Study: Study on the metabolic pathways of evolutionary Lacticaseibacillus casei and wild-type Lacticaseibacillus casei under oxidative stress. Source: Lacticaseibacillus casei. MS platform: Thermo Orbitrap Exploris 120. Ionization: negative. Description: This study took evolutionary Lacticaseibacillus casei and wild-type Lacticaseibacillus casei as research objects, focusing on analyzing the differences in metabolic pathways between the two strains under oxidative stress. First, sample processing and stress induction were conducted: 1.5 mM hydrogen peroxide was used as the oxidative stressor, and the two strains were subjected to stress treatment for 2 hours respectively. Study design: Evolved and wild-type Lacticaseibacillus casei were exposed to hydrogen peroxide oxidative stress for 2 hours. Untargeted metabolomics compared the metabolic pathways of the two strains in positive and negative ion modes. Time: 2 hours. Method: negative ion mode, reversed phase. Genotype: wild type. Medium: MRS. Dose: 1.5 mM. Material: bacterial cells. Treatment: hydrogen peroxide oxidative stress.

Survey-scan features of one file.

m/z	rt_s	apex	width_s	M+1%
440.0862	62	1.0e6	2	-
442.0170	62	9.9e5	4	-
378.0963	62	9.4e5	4	-
412.1830	62	8.1e5	2	-
572.1972	62	6.1e5	3	-
689.0879	62	6.0e5	2	-
252.0879	62	5.8e5	4	-
282.0292	62	4.5e5	5	-
687.1664	62	4.4e5	2	-
391.0323	62	4.1e5	3	-
366.0221	62	4.0e5	2	-
222.0442	62	1.1e6	3	-
281.0814	62	1.1e6	2	-
307.0674	62	1.1e6	2	-
444.1739	62	6.5e5	6	-
201.0381	62	4.2e5	3	-
343.2101	62	4.1e5	1	-
303.0335	62	4.0e5	2	-
499.2162	62	8.4e5	4	-
483.2939	62	6.3e5	2	-
159.0300	62	5.9e5	15	-
258.1461	63	2.2e6	2	13
489.1954	63	1.9e6	2	25
286.1046	63	1.5e6	3	10
538.0834	63	1.5e6	3	-
343.1622	63	1.2e6	2	-
260.1253	63	1.2e6	2	-
105.0194	63	1.1e6	6	-
524.2479	63	8.4e5	2	-
469.1204	63	6.6e5	3	-
190.9285	63	6.5e5	2	-
188.9492	63	5.5e5	3	-
290.9447	63	5.5e5	3	-
351.0932	63	4.2e5	2	-
146.9388	63	4.1e5	3	-
458.1531	63	3.9e5	3	-
470.1894	63	2.3e6	2	25
226.0652	63	8.2e5	8	-
187.0015	63	5.1e5	6	-
112.9856	63	3.2e6	5	-
